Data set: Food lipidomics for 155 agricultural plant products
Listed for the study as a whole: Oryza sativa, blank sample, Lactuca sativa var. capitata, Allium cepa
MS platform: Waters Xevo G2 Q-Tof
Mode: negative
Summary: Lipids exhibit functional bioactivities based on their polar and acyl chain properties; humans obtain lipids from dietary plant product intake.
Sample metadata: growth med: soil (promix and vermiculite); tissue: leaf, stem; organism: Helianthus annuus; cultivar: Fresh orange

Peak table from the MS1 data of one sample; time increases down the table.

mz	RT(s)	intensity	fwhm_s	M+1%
178.979	820	2.6e2	3	-
203.939	821	1.5e2	3	-
322.718	821	2.0e2	4	-
166.910	821	1.6e2	3	-
182.924	821	6.8e2	7	-
182.919	822	3.6e2	2	-
320.717	822	2.3e2	2	-
278.743	823	1.7e2	1	-
136.862	823	5.5e2	2	-
276.742	823	4.0e2	2	-
210.955	823	3.3e2	1	-
160.841	823	2.5e2	2	-
256.961	823	2.2e2	2	-
144.882	824	1.7e2	5	-
178.979	824	2.5e2	3	-
174.953	824	2.1e2	3	-
123.058	824	1.8e2	2	-
162.839	824	2.1e2	3	-
203.937	824	2.0e2	1	-
671.457	824	1.6e2	1	-
180.842	825	3.7e2	2	-
295.040	825	2.5e2	2	-
322.720	825	3.0e2	1	-
142.880	825	3.4e2	2	-
341.056	825	1.6e2	2	-
166.910	826	1.6e2	2	-
320.716	826	2.9e2	4	-
144.879	826	3.4e2	1	-
162.843	826	3.1e2	2	-
234.764	826	2.4e2	1	-
106.041	826	1.5e2	3	-
206.975	827	2.1e2	2	-
210.952	827	5.9e2	2	-
274.745	828	1.6e2	2	-
180.840	828	5.9e2	19	-
123.052	828	1.8e2	1	-
134.869	829	5.1e2	2	-
178.979	829	2.0e2	3	-
232.760	830	3.6e2	2	-
210.949	830	4.1e2	2	-
178.978	831	3.0e2	1	-
187.863	831	2.6e2	5	-
671.461	831	1.9e2	3	-
219.847	832	3.5e2	2	-
341.057	832	2.9e2	2	-
295.046	832	1.6e2	2	-
324.720	833	1.8e2	1	-
142.881	833	1.5e2	2	-
205.935	833	1.5e2	3	-
100.931	834	1.9e2	1	-
219.843	834	2.8e2	4	-
322.718	835	3.1e2	2	-
136.866	835	2.4e2	1	-
160.845	835	2.1e2	2	-
158.949	835	1.6e2	2	-
182.922	835	5.4e2	8	-
695.465	835	1.5e2	2	-
320.724	835	3.4e2	1	-
174.955	835	3.1e2	1	-
221.845	836	2.9e2	3	-
144.882	836	3.1e2	2	-
276.742	836	3.4e2	2	-
180.921	837	5.1e2	1	-
162.838	837	1.8e2	2	-
206.973	837	2.8e2	3	-
341.048	838	2.4e2	2	-
322.715	838	2.6e2	5	-
176.842	839	7.0e2	2	-
187.861	840	1.6e2	4	-
278.735	840	2.2e2	2	-
178.977	840	2.1e2	3	-
221.844	840	2.1e2	4	-
134.867	841	6.3e2	3	-
197.807	841	2.6e2	2	-
206.973	841	2.5e2	1	-
174.954	841	1.9e2	1	-
162.841	841	1.7e2	2	-
178.979	842	1.8e2	5	-
189.858	842	1.6e2	1	-
210.948	842	5.1e2	6	-
106.043	843	2.2e2	4	-
136.864	843	1.9e2	3	-
206.971	843	2.6e2	2	-
182.921	843	6.3e2	4	-
219.848	844	2.8e2	2	-
299.002	844	1.9e2	1	-
211.953	844	4.1e2	1	-
276.737	844	1.8e2	2	-
180.845	844	3.3e2	2	-
320.716	844	2.2e2	2	-
176.846	845	5.6e2	2	-
187.861	845	1.5e2	3	-
144.884	845	1.8e2	3	-
278.740	846	2.9e2	1	-
168.901	846	2.3e2	1	-
210.950	846	4.2e2	2	-
174.962	846	1.6e2	1	-
180.840	846	5.3e2	3	-
109.042	847	5.9e2	2	-
232.759	847	1.6e2	2	-
136.864	847	2.9e2	2	-
162.843	847	2.4e2	4	-
206.976	847	2.4e2	2	-
228.980	847	1.7e2	3	-
137.005	847	1.6e2	1	-
671.463	847	1.6e2	3	-
180.924	848	5.2e2	6	-
178.978	848	3.2e2	2	-
195.814	848	2.3e2	1	-
256.955	848	4.2e2	2	-
341.050	848	3.2e2	5	-
210.951	848	4.7e2	1	-
182.925	848	2.2e2	2	-
261.891	848	1.9e2	2	-
144.880	848	1.8e2	2	-
320.713	849	3.1e2	2	-
295.038	849	2.4e2	2	-
182.923	850	3.6e2	4	-
257.819	850	2.0e2	1	-
109.040	850	5.4e2	5	-
219.847	851	3.7e2	4	-
206.973	851	4.2e2	1	-
197.806	851	3.0e2	2	-
324.713	851	2.1e2	2	-
169.879	851	1.7e2	3	-
182.916	852	4.3e2	3	-
256.960	852	1.7e2	1	-
320.714	852	2.6e2	1	-
134.039	853	1.7e2	3	-
144.881	853	1.6e2	2	-
221.844	853	2.3e2	7	-
134.865	854	3.7e2	3	-
106.040	854	3.3e2	2	-
206.974	854	4.0e2	2	-
276.741	854	3.3e2	1	-
166.911	854	2.0e2	1	-
142.881	855	1.5e2	4	-
178.975	855	2.5e2	6	-
232.763	855	2.1e2	1	-
195.816	855	1.9e2	3	-
106.042	855	1.8e2	4	-
260.928	855	1.7e2	1	-
141.869	856	5.2e2	2	-
182.922	856	3.0e2	2	-
148.049	856	2.0e2	2	-
210.950	857	5.6e2	4	-
134.867	857	4.2e2	9	-
219.846	857	4.1e2	1	-
320.714	857	1.9e2	2	-
206.969	857	2.6e2	2	-
144.878	858	2.5e2	2	-
197.807	858	4.0e2	2	-
137.008	859	1.6e2	3	-
180.841	859	5.2e2	4	-
160.838	859	1.8e2	4	-
134.036	859	1.8e2	2	-
199.807	859	1.8e2	2	-
100.932	859	1.6e2	1	-
255.820	859	3.8e2	1	-
322.720	860	2.7e2	3	-
206.974	860	2.5e2	4	-
174.962	860	2.3e2	2	-
132.868	861	5.2e2	5	-
136.863	861	2.8e2	1	-
341.048	861	2.2e2	2	-
187.862	861	4.4e2	2	-
182.922	861	2.8e2	2	-
195.814	861	3.9e2	3	-
232.764	861	1.6e2	2	-
137.012	862	2.4e2	2	-
180.840	862	5.2e2	3	-
144.882	862	3.2e2	2	-
182.839	862	3.0e2	2	-
180.922	863	4.5e2	2	-
320.711	863	2.0e2	3	-
178.977	863	3.0e2	3	-
219.842	864	3.8e2	2	-
324.715	864	1.7e2	2	-
221.843	864	3.1e2	1	-
276.740	864	2.2e2	1	-
189.864	864	2.0e2	1	-
187.857	864	1.8e2	5	-
199.804	864	1.7e2	2	-
132.868	865	4.8e2	1	-
182.926	865	3.1e2	1	-
278.738	865	2.0e2	2	-
142.883	865	1.6e2	3	-
180.843	866	6.2e2	3	-
174.958	866	2.4e2	2	-
195.811	866	2.0e2	3	-
180.925	866	3.2e2	3	-
219.844	866	5.2e2	2	-
136.864	866	1.7e2	5	-
210.949	867	5.4e2	7	-
121.043	867	1.6e2	1	-
160.843	867	2.3e2	1	-
178.978	868	2.4e2	1	-
197.809	868	1.8e2	3	-
